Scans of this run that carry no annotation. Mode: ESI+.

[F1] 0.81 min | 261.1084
249.045/0.705 238.985/0.918 215.095/0.689 191.028/1.000 177.057/0.853

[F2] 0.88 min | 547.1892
545.182/0.011 532.211/0.014 471.123/0.017 431.213/0.026 428.097/0.038 416.223/0.013 390.082/0.025 387.242/0.029 384.192/0.016 365.141/0.035 358.205/0.016 339.111/0.029 338.999/0.025 338.368/0.012 338.107/0.219 338.002/0.020 337.270/0.017 337.103/1.000 337.045/0.051 336.148/0.021 325.112/0.030 317.932/0.020 300.978/0.023 256.132/0.013 234.075/0.016 233.082/0.147 210.960/0.024

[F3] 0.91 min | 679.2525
582.253/0.022 555.174/0.020 532.281/0.018 501.708/0.014 485.029/0.031 402.916/0.015 372.874/0.014 367.141/0.083 366.712/0.011 366.244/0.013 366.138/0.314 366.078/0.016 366.036/0.015 365.285/0.013 365.136/1.000 365.078/0.055 364.986/0.020 363.890/0.019 361.241/0.019 341.653/0.018 338.105/0.120 337.108/0.626 336.964/0.013 334.814/0.017 320.226/0.031 267.055/0.013 261.114/0.020 205.034/0.031

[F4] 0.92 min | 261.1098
261.114/1.000 245.726/0.028 233.069/0.078 164.989/0.046

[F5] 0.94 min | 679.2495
635.317/0.013 454.180/0.011 443.290/0.016 433.127/0.010 373.081/0.014 370.041/0.012 367.154/0.025 367.114/0.011 366.142/0.114 366.114/0.076 365.209/0.017 365.137/1.000 365.033/0.017 339.086/0.011 339.045/0.021 338.851/0.010 338.110/0.193 338.054/0.023 337.103/0.589 319.792/0.012 207.025/0.014 163.078/0.026

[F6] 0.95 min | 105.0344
105.491/0.059 105.192/0.112 105.072/0.298 105.035/1.000

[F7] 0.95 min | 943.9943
943.998/1.000 940.196/0.082 808.206/0.074 749.000/0.054 748.922/0.067 687.436/0.061 536.324/0.043 452.183/0.095 439.093/0.082 389.942/0.078 261.114/0.106 256.973/0.115

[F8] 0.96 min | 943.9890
943.986/1.000 941.518/0.067 940.840/0.041 925.835/0.013 902.026/0.058 791.114/0.022 790.025/0.023 733.918/0.019 709.172/0.024 688.160/0.025 657.951/0.052 607.281/0.035 543.146/0.014 537.037/0.043 528.007/0.066 510.731/0.046 425.523/0.013 391.909/0.060 377.882/0.013 351.022/0.032 241.036/0.058 239.091/0.049 233.083/0.079

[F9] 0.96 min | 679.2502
608.900/0.020 597.945/0.017 548.236/0.014 543.166/0.014 432.954/0.020 368.145/0.021 367.170/0.026 367.113/0.027 366.143/0.343 366.069/0.019 365.827/0.014 365.700/0.014 365.136/1.000 365.033/0.055 355.190/0.022 340.016/0.020 339.102/0.069 339.068/0.025 338.106/0.105 338.020/0.025 337.102/0.594 336.994/0.039 336.927/0.015 283.037/0.023 244.093/0.028 243.096/0.037 185.052/0.027 160.993/0.025

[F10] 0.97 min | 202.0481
202.050/1.000 183.095/0.065 177.981/0.155 147.046/0.176 116.966/0.233

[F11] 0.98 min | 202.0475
202.048/1.000 187.081/0.160 184.968/0.167 183.130/0.146 180.966/0.073 178.939/0.171 178.916/0.200 169.038/0.146 155.069/0.175 134.953/0.167 107.083/0.236 95.084/0.080

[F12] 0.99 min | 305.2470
294.874/0.612 294.130/0.423 283.034/0.341 237.081/1.000 227.029/0.906 161.040/0.588 149.054/0.365 105.025/0.212

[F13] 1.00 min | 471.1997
469.102/0.143 452.381/0.030 435.104/0.102 398.100/0.025 390.996/0.050 383.064/0.041 379.417/0.030 354.055/0.058 342.025/0.058 339.097/0.035 338.114/0.198 337.100/1.000 336.231/0.025 332.986/0.098 311.046/0.055 264.178/0.055 262.193/0.027 262.099/0.059 261.202/0.021 261.117/0.124 261.084/0.192 233.079/0.222 233.048/0.074 157.080/0.138

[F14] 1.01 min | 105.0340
105.035/1.000 103.061/0.225

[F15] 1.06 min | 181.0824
181.086/1.000 177.982/0.181 159.970/0.220 157.967/0.303 151.029/0.173 148.974/0.166 123.047/0.166

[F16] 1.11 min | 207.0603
178.982/1.000 171.059/0.889 106.111/0.236 106.042/0.778 105.029/0.750

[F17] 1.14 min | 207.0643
207.061/1.000 204.797/0.089 189.104/0.308 112.076/0.286 105.033/0.165

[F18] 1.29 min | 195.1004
188.994/0.640 183.010/0.172 159.078/0.625 153.060/0.625 97.100/1.000

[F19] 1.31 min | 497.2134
495.152/0.051 477.247/0.037 408.040/0.031 385.024/0.049 381.088/0.052 365.147/0.043 364.937/0.038 339.653/0.011 339.115/0.049 339.083/0.021 338.107/0.261 338.062/0.100 337.100/1.000 337.029/0.037 335.129/0.024 327.244/0.032 323.031/0.029 303.044/0.044 284.151/0.049 261.111/0.091 245.064/0.053 215.016/0.021 187.036/0.055

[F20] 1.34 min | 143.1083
125.099/0.800 125.077/0.524 125.040/0.359 97.100/1.000 83.087/0.538

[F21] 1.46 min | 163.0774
163.076/1.000 146.081/0.092 105.029/0.812

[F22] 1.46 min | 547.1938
513.164/0.019 508.966/0.031 461.332/0.012 407.053/0.035 400.072/0.020 397.231/0.012 379.134/0.028 367.986/0.011 366.137/0.029 357.224/0.017 340.999/0.019 339.260/0.015 339.109/0.060 339.064/0.019 338.106/0.197 338.002/0.032 337.103/1.000 337.002/0.036 335.018/0.026 327.071/0.022 310.005/0.016 238.997/0.016 234.084/0.030 233.080/0.112 233.061/0.088 233.007/0.022 205.086/0.014 149.063/0.028

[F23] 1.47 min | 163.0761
163.073/1.000 105.036/0.180 105.016/0.223

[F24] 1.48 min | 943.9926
943.991/1.000 934.456/0.037 903.024/0.034 902.015/0.037 901.960/0.045 848.948/0.060 846.557/0.043 753.149/0.095 677.988/0.055 663.285/0.065 661.227/0.040 657.946/0.060 655.018/0.024 635.364/0.027 628.012/0.069 626.473/0.101 531.266/0.049 525.137/0.073 451.478/0.098 426.789/0.050 397.100/0.082 375.066/0.032 351.047/0.076 321.917/0.037 191.892/0.029

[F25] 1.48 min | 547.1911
414.091/0.030 400.077/0.021 393.271/0.014 393.086/0.025 380.121/0.012 357.983/0.016 341.289/0.018 339.115/0.036 338.103/0.162 337.103/1.000 336.997/0.040 331.035/0.019 307.096/0.015 268.052/0.026 265.273/0.018 237.045/0.029 234.084/0.052 233.948/0.014 233.080/0.218 162.988/0.014 81.966/0.022

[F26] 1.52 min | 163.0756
163.075/1.000 105.036/0.254

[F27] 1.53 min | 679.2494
603.423/0.013 469.103/0.012 422.171/0.018 410.096/0.011 373.082/0.011 367.147/0.044 367.087/0.021 366.135/0.233 366.085/0.038 365.135/1.000 365.045/0.034 365.004/0.011 353.180/0.015 353.071/0.018 339.109/0.014 338.105/0.110 338.040/0.036 337.102/0.552 337.023/0.020 336.984/0.021 304.066/0.015 258.069/0.019 237.030/0.016 229.077/0.015 190.061/0.017

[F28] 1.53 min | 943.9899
943.987/1.000 927.675/0.045 903.017/0.098 666.301/0.106 653.823/0.066 590.967/0.094 565.091/0.085 545.938/0.047 535.955/0.115 523.144/0.083 487.083/0.023 461.116/0.200 453.942/0.125 438.114/0.109 342.912/0.113 170.978/0.106

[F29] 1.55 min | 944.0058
903.949/0.328 813.072/0.426 810.921/0.377 776.212/0.787 771.965/0.443 657.220/0.361 636.966/0.557 630.863/0.820 621.270/0.623 486.945/0.656 454.901/0.787 444.267/0.279 402.030/1.000 365.863/0.344 335.862/0.328 300.679/0.328 239.995/0.557

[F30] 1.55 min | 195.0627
195.063/1.000 89.057/0.209

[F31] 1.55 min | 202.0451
190.959/0.337 183.103/1.000 165.081/0.135 160.952/0.616 155.098/0.500 134.989/0.337 127.079/0.548

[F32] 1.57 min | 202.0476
202.051/1.000 199.076/0.146 188.098/0.280 175.048/0.046 113.989/0.084 107.095/0.155

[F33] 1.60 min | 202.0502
202.048/1.000 155.073/0.176 93.072/0.176 87.029/0.200

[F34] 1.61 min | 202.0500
202.047/1.000 189.055/0.106 181.042/0.096 167.112/0.083 147.932/0.091 141.128/0.119

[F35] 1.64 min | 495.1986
493.531/0.035 493.246/0.034 489.045/0.018 477.090/0.024 433.771/0.015 432.864/0.025 365.071/0.025 351.233/0.032 344.999/0.037 339.224/0.034 339.118/0.024 338.098/0.197 337.100/1.000 337.059/0.151 337.006/0.069 311.956/0.050 297.052/0.039 285.042/0.027 283.121/0.036 272.962/0.030 257.053/0.016 247.086/0.027 234.076/0.042 214.129/0.014 197.003/0.045 175.109/0.033

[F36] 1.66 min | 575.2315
533.050/0.083 513.378/0.054 505.171/0.063 443.032/0.084 435.082/0.087 366.711/0.056 366.124/0.093 366.073/0.152 365.137/1.000 365.094/0.288 364.999/0.083 364.927/0.056 340.107/0.090 339.194/0.057 338.110/0.197 338.026/0.070 337.101/0.688 311.202/0.070 279.085/0.076 262.049/0.083 261.105/0.407 261.039/0.061 259.052/0.077 250.893/0.080 245.083/0.057 233.843/0.091 233.077/0.301 160.996/0.081

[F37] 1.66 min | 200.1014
181.034/0.278 176.977/0.750 163.151/0.569 137.094/1.000 137.004/0.666 121.068/0.764 111.124/0.778 107.092/0.806 103.081/0.681

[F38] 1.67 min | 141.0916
141.094/1.000 136.980/0.356 134.945/0.218 123.087/0.549 116.000/0.346 113.093/0.287 108.961/0.257 97.966/0.327 97.070/0.604 97.049/0.248 93.072/0.307

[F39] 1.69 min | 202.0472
202.048/1.000 199.937/0.052 188.112/0.260 185.075/0.124 183.097/0.217 134.982/0.116 109.099/0.142 105.033/0.129

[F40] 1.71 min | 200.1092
200.106/1.000 196.810/0.098 194.985/0.103 183.111/0.161 183.084/0.139 181.083/0.181 158.155/0.154 152.960/0.137 141.098/0.130 108.054/0.059 107.048/0.127

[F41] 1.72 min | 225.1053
213.082/1.000 207.141/0.529 207.091/0.743 190.962/0.700 165.148/0.886 119.084/0.629

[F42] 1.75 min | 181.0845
181.083/1.000 177.927/0.174 176.960/0.171 165.052/0.182 159.968/0.565 155.978/0.159 141.956/0.097 139.061/0.221

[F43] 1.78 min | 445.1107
445.104/1.000 443.270/0.100 389.177/0.093 361.188/0.120 337.108/0.062 334.346/0.046 321.204/0.120 316.097/0.120 263.110/0.093 244.288/0.037 243.119/0.042 234.095/0.107 234.070/0.060 233.083/0.359 203.044/0.111 163.080/0.116 132.094/0.046

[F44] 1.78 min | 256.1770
251.061/0.107 250.945/0.228 241.154/0.071 240.134/0.179 239.146/1.000 238.224/0.196 237.996/0.228 237.216/0.228 237.155/0.290 236.918/0.245 235.059/0.201 223.002/0.156 215.022/0.192 199.155/0.250 191.959/0.223 191.103/0.245 185.150/0.152 179.144/0.277 171.132/0.290 163.139/0.330 163.077/0.219 129.092/0.290 107.087/0.290 105.032/0.245 89.065/0.384 83.090/0.228

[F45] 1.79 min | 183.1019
183.104/1.000 165.093/0.212 164.053/0.100 160.970/0.100 159.973/0.466 141.946/0.180 141.086/0.068 137.087/0.092 123.085/0.114 109.097/0.149 97.964/0.076 97.067/0.102 96.088/0.086

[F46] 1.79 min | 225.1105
225.113/1.000 223.096/0.124 209.149/0.173 208.129/0.207 207.111/0.158 159.000/0.154 149.030/0.162 128.039/0.169 99.036/0.244

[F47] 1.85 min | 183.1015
179.957/0.406 165.081/1.000 165.056/0.649 159.972/0.735 159.938/0.180 141.966/0.422 137.103/0.414 137.062/0.430 133.028/0.406 130.952/0.539 126.065/0.258 125.058/0.149 121.066/0.547 110.039/0.383 99.043/0.383 97.970/0.406 97.069/0.328 94.082/0.570

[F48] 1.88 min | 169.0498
169.052/1.000 141.055/0.093 123.080/0.132 109.117/0.050 97.065/0.250 95.090/0.161

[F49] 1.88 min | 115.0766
115.074/1.000 92.766/0.061

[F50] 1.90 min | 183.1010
183.099/1.000 177.950/0.061 167.111/0.156 166.093/0.111 165.088/0.147 165.063/0.095 159.966/0.139 141.867/0.022 139.094/0.061 125.064/0.139 125.041/0.099 123.073/0.185 120.086/0.095 119.084/0.119 114.106/0.098 113.962/0.071 112.947/0.068 105.037/0.083 98.967/0.073 97.066/0.108 95.084/0.081 95.065/0.101

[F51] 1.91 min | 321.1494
321.154/1.000 319.218/0.030 315.070/0.071 303.139/0.135 302.990/0.073 300.001/0.105 299.023/0.089 287.237/0.069 283.058/0.109 267.054/0.103 263.044/0.071 261.046/0.105 214.199/0.034 202.118/0.022 113.026/0.131

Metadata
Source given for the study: environmental samples
Instrument: maXis
Study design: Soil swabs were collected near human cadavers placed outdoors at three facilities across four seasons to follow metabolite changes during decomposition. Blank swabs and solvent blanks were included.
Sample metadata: setting: temperate forest facility; treatment: cadaver decomposition; material: soil swab near human cadaver; method: reverse phase C18, positive ESI, maXis II
Title: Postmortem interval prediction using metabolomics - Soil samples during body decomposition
